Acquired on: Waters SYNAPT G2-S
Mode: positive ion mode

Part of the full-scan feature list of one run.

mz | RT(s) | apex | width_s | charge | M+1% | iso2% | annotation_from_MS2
202.068 | 43 | 1.1e4 | 14 | - | - | - |
118.087 | 46 | 6.2e4 | 17 | - | - | - |
156.042 | 46 | 1.7e4 | 17 | - | - | - |
140.068 | 46 | 1.5e4 | 21 | - | - | - |
246.181 | 51 | 5.6e4 | 17 | 1 | 13 | - |
104.107 | 51 | 2.8e4 | 17 | 1 | 7 | - |
386.025 | 51 | 2.7e4 | 21 | - | - | - |
123.056 | 55 | 2.1e5 | 17 | - | - | - |
186.106 | 64 | 3.1e4 | 17 | 1 | 10 | 5 |
160.133 | 64 | 1.9e4 | 21 | - | - | - |
230.095 | 64 | 1.8e4 | 17 | - | - | - | C9H16N3O2S+
144.102 | 64 | 9.1e3 | 17 | - | - | - |
588.188 | 64 | 9.0e3 | 21 | - | - | - |
348.069 | 67 | 1.4e5 | 24 | 1 | 10 | - |
136.062 | 67 | 7.2e4 | 29 | 1 | 6 | - | C5H6N5+
370.051 | 67 | 3.0e4 | 24 | 1 | 14 | - |
158.118 | 67 | 1.8e4 | 20 | 1 | 9 | - |
204.123 | 67 | 1.2e4 | 29 | 1 | 13 | - |
152.057 | 72 | 1.0e4 | 24 | - | - | - |
137.046 | 76 | 4.1e5 | 25 | 1 | 5 | - |
239.994 | 76 | 2.6e4 | 12 | - | - | - |
535.162 | 76 | 1.6e4 | 22 | 1 | 24 | 16 |
198.967 | 76 | 1.4e4 | 12 | - | - | - |
241.992 | 76 | 1.3e4 | 12 | - | - | - |
119.035 | 76 | 1.2e4 | 25 | 1 | 6 | - |
267.145 | 80 | 1.5e4 | 17 | 1 | 13 | - |
371.112 | 80 | 1.3e4 | 20 | - | - | - |
110.035 | 84 | 1.4e4 | 29 | 1 | 6 | - |
136.076 | 84 | 1.2e4 | 24 | 1 | 15 | - |
120.081 | 89 | 1.5e5 | 20 | 1 | 9 | - |
153.041 | 89 | 5.4e4 | 20 | - | - | - |
103.055 | 89 | 1.8e4 | 20 | 1 | 11 | - |
333.139 | 89 | 9.6e3 | 34 | - | - | - |
166.086 | 89 | 8.8e3 | 25 | - | - | - |
312.116 | 92 | 6.2e4 | 24 | 1 | 12 | - |
290.134 | 92 | 3.8e4 | 20 | 1 | 13 | - |
161.092 | 92 | 2.5e4 | 20 | 1 | 8 | - |
215.102 | 92 | 1.4e4 | 20 | 1 | 13 | - |
328.088 | 92 | 1.4e4 | 24 | 1 | 14 | - |
424.100 | 96 | 2.9e4 | 29 | 1 | 19 | 7 |
446.082 | 96 | 1.8e4 | 29 | 1 | 17 | - |
664.113 | 96 | 1.1e4 | 37 | 1 | 28 | - |
426.990 | 96 | 1.0e4 | 41 | 1 | 16 | - |
333.085 | 96 | 8.7e3 | 21 | - | - | - |
123.056 | 101 | 6.6e5 | 17 | 1 | 6 | - |
267.058 | 101 | 1.3e5 | 29 | 1 | 10 | 1 |
261.144 | 104 | 7.3e4 | 22 | 1 | 12 | - |
404.174 | 104 | 4.1e4 | 17 | - | - | - |
248.149 | 104 | 3.7e4 | 26 | 1 | 13 | - |
360.184 | 104 | 1.9e4 | 21 | - | - | - |
679.101 | 104 | 1.2e4 | 38 | - | - | - |
306.154 | 104 | 9.1e3 | 26 | 1 | 18 | - |
657.119 | 109 | 3.0e4 | 34 | 1 | 25 | 14 |
240.102 | 109 | 1.7e4 | 29 | 1 | 16 | - |
673.087 | 109 | 1.4e4 | 34 | - | - | - |
651.110 | 113 | 1.4e5 | 29 | 1 | 23 | 17 |
666.068 | 113 | 3.4e4 | 29 | 1 | 64 | 22 |
688.049 | 113 | 1.0e4 | 29 | - | - | - |
613.157 | 118 | 1.6e6 | 29 | 1 | 24 | 12 |
635.138 | 118 | 6.1e5 | 29 | 1 | 22 | 12 |
484.115 | 118 | 2.7e5 | 29 | 1 | 17 | 10 |
307.082 | 118 | 1.9e5 | 29 | 2 | 25 | - |
355.073 | 118 | 1.8e5 | 29 | 1 | 12 | 8 |
130.050 | 118 | 1.4e5 | 29 | 1 | 5 | 1 |
308.087 | 118 | 6.7e4 | 29 | 1 | 9 | 4 |
298.569 | 118 | 5.6e4 | 29 | 2 | 26 | - |
538.125 | 118 | 5.1e4 | 29 | 1 | 21 | 11 | C18H28N5O10S2+
275.566 | 118 | 5.1e4 | 29 | 2 | 28 | - |
267.144 | 118 | 4.0e4 | 12 | 1 | 14 | - |
409.083 | 118 | 3.8e4 | 29 | 1 | 16 | 11 |
231.043 | 118 | 2.8e4 | 29 | 1 | 12 | 5 |
269.566 | 118 | 2.2e4 | 29 | 2 | 26 | - |
595.146 | 118 | 2.0e4 | 29 | 1 | 27 | 14 |
257.076 | 118 | 1.8e4 | 29 | 1 | 14 | - |
242.561 | 118 | 1.6e4 | 29 | 2 | 24 | - |
179.048 | 118 | 1.3e4 | 29 | 1 | 7 | - |
290.056 | 118 | 1.2e4 | 29 | 2 | 25 | - |
506.096 | 118 | 1.1e4 | 29 | 1 | 21 | 11 |
235.020 | 118 | 1.1e4 | 29 | 1 | 9 | 11 |
177.033 | 118 | 1.0e4 | 29 | - | - | - |
243.043 | 122 | 1.9e4 | 29 | 1 | 18 | - |
326.055 | 122 | 1.7e4 | 33 | 2 | 24 | - |
359.203 | 122 | 1.1e4 | 21 | 1 | 16 | - |
218.138 | 138 | 1.1e4 | 29 | 1 | 12 | - |
455.088 | 138 | 9.1e3 | 29 | 1 | 21 | - |
379.103 | 142 | 1.5e4 | 29 | 2 | 33 | - |
136.039 | 142 | 9.2e3 | 20 | - | - | - |
775.208 | 147 | 1.2e4 | 29 | - | - | - |
153.066 | 147 | 1.0e4 | 20 | 1 | 10 | - |
385.127 | 150 | 1.7e5 | 17 | 1 | 16 | 5 | C14H21N6O5S+
136.062 | 150 | 1.6e5 | 17 | 1 | 6 | - | C5H6N5+
407.109 | 150 | 9.4e4 | 17 | 1 | 16 | 3 |
276.143 | 150 | 3.6e4 | 37 | 1 | 14 | 2 |
250.074 | 150 | 3.1e4 | 17 | - | - | - |
429.091 | 150 | 2.2e4 | 17 | 1 | 19 | 6 |
134.027 | 150 | 1.8e4 | 17 | - | - | - |
170.065 | 150 | 1.7e4 | 17 | 2 | 15 | - |
284.080 | 150 | 1.6e4 | 17 | - | - | - |
423.078 | 150 | 1.1e4 | 17 | - | - | - |
160.076 | 162 | 1.8e4 | 13 | - | - | - |
313.051 | 167 | 2.2e4 | 29 | 1 | 13 | - |
137.046 | 171 | 9.1e5 | 20 | 1 | 5 | - |
291.069 | 171 | 8.1e5 | 20 | 1 | 10 | - |
559.149 | 171 | 5.7e5 | 17 | 1 | 21 | 4 | C20H24N8NaO10+
159.028 | 171 | 2.1e5 | 20 | 1 | 6 | - |
307.043 | 171 | 1.1e5 | 20 | 1 | 10 | 7 |
152.057 | 171 | 9.8e4 | 20 | - | - | - |
574.159 | 171 | 2.7e4 | 17 | 1 | 21 | - |
119.035 | 171 | 2.4e4 | 20 | 1 | 7 | - |
422.100 | 171 | 1.9e4 | 13 | - | - | - |
110.035 | 171 | 1.9e4 | 20 | - | - | - |
654.183 | 171 | 1.8e4 | 17 | 1 | 25 | 15 |
269.088 | 171 | 1.6e4 | 17 | - | - | - |
581.130 | 171 | 1.2e4 | 20 | - | - | - |
135.031 | 171 | 1.2e4 | 20 | - | - | - |
356.079 | 171 | 1.2e4 | 17 | - | - | - |
220.998 | 171 | 1.1e4 | 20 | 1 | 8 | - |
224.038 | 171 | 1.1e4 | 13 | - | - | - |
590.078 | 171 | 1.1e4 | 17 | - | - | - |
621.118 | 171 | 1.0e4 | 17 | 1 | 27 | - |
290.058 | 171 | 9.7e3 | 17 | - | - | - |
306.080 | 176 | 4.6e4 | 20 | - | - | - |
610.089 | 176 | 1.3e4 | 12 | - | - | - |
262.164 | 179 | 2.6e4 | 17 | 1 | 14 | - |
348.069 | 183 | 2.6e4 | 16 | 1 | 3 | - |
350.083 | 183 | 1.3e4 | 16 | 1 | 17 | - |
268.103 | 188 | 8.5e4 | 13 | - | - | - |
293.074 | 188 | 4.2e4 | 17 | 1 | 9 | - |
367.149 | 188 | 1.7e4 | 17 | 1 | 20 | - |
292.201 | 188 | 1.3e4 | 21 | - | - | - |
120.081 | 191 | 4.4e5 | 22 | 1 | 7 | - | C8H10N+
453.121 | 191 | 6.6e4 | 13 | - | - | - | C16H22N4NaO10+
103.055 | 191 | 5.1e4 | 22 | 1 | 9 | - |
210.050 | 191 | 3.2e4 | 22 | 1 | 10 | - |
166.086 | 191 | 1.8e4 | 22 | 1 | 12 | - |
217.104 | 196 | 1.1e4 | 22 | 1 | 9 | - |
250.093 | 200 | 2.1e5 | 12 | 1 | 11 | - | C10H12N5O3+
136.062 | 200 | 1.4e5 | 29 | 1 | 5 | - | C5H6N5+
588.108 | 200 | 5.0e4 | 17 | 1 | 22 | - |
417.244 | 200 | 3.5e4 | 24 | 1 | 18 | 3 |
610.090 | 200 | 2.7e4 | 13 | 1 | 22 | - |
118.087 | 200 | 1.2e4 | 17 | - | - | - |
401.124 | 205 | 4.9e4 | 16 | - | - | - |
401.213 | 208 | 1.4e4 | 12 | - | - | - |
476.275 | 208 | 1.2e4 | 17 | 2 | 51 | - |
130.050 | 208 | 1.2e4 | 29 | - | - | - |
188.071 | 212 | 1.5e5 | 24 | 1 | 11 | 1 |
144.081 | 212 | 2.4e4 | 24 | 1 | 11 | - |
240.102 | 217 | 8.4e4 | 21 | - | - | - | C15H14NO2+
146.060 | 217 | 7.7e4 | 24 | 1 | 9 | - |
310.127 | 217 | 3.0e4 | 13 | - | - | - |
118.065 | 217 | 2.2e4 | 24 | 1 | 10 | - |
249.060 | 217 | 1.4e4 | 24 | 1 | 14 | - |
170.060 | 217 | 1.1e4 | 24 | 1 | 14 | - |
227.079 | 217 | 9.2e3 | 24 | - | - | - |
404.160 | 220 | 1.7e5 | 17 | 1 | 18 | 6 |
420.134 | 220 | 2.7e4 | 12 | - | - | - |
137.046 | 234 | 1.2e4 | 16 | - | - | - |
250.093 | 241 | 6.1e5 | 12 | 1 | 10 | - |
136.062 | 241 | 2.7e5 | 12 | 1 | 5 | - |
232.154 | 241 | 2.0e4 | 16 | - | - | - |
550.125 | 246 | 4.6e4 | 17 | 1 | 23 | 12 |
290.159 | 246 | 1.9e4 | 17 | - | - | - |
590.117 | 246 | 1.1e4 | 24 | - | - | - |
404.160 | 249 | 3.0e5 | 13 | 1 | 18 | 6 |
382.178 | 249 | 1.4e5 | 13 | 1 | 19 | - |
338.189 | 249 | 6.7e4 | 13 | 1 | 19 | - |
420.134 | 249 | 4.1e4 | 13 | - | - | - |
242.100 | 249 | 3.0e4 | 21 | - | - | - |
317.092 | 249 | 1.4e4 | 26 | - | - | - |
185.098 | 249 | 1.4e4 | 26 | - | - | - |
186.106 | 249 | 1.3e4 | 17 | - | - | - |
217.104 | 254 | 3.1e4 | 17 | - | - | - |
173.128 | 254 | 1.3e4 | 12 | - | - | - |
368.093 | 258 | 4.1e4 | 21 | - | - | - |
390.075 | 258 | 2.0e4 | 13 | - | - | - |
249.060 | 263 | 3.4e4 | 16 | 1 | 11 | - |
188.071 | 266 | 5.3e5 | 12 | 1 | 10 | 1 |
146.060 | 266 | 2.9e5 | 12 | 1 | 8 | - |
144.081 | 266 | 8.8e4 | 12 | 1 | 9 | - |
118.066 | 266 | 8.3e4 | 12 | - | - | - |
170.060 | 266 | 3.7e4 | 12 | - | - | - |
227.079 | 266 | 2.9e4 | 12 | 1 | 13 | - |
612.296 | 266 | 2.2e4 | 17 | 1 | 29 | - |
159.092 | 266 | 1.7e4 | 12 | - | - | - | C10H11N2+
143.073 | 266 | 1.5e4 | 12 | - | - | - |
132.081 | 266 | 1.3e4 | 12 | - | - | - |
142.065 | 266 | 1.1e4 | 12 | - | - | - |
457.137 | 275 | 5.0e5 | 17 | - | - | - |
664.169 | 275 | 4.1e5 | 17 | 1 | 23 | - |
686.150 | 275 | 1.1e5 | 17 | - | - | - |
786.160 | 275 | 4.8e4 | 38 | 1 | 30 | 7 |
808.142 | 275 | 3.2e4 | 38 | 1 | 33 | 8 |
261.130 | 275 | 2.5e4 | 12 | - | - | - |
437.150 | 275 | 2.0e4 | 14 | - | - | - |
351.561 | 275 | 1.9e4 | 17 | - | - | - |
283.600 | 275 | 1.8e4 | 14 | - | - | - |
708.132 | 275 | 1.8e4 | 14 | - | - | - |
717.080 | 275 | 1.5e4 | 14 | - | - | - |
566.192 | 275 | 1.1e4 | 14 | - | - | - |
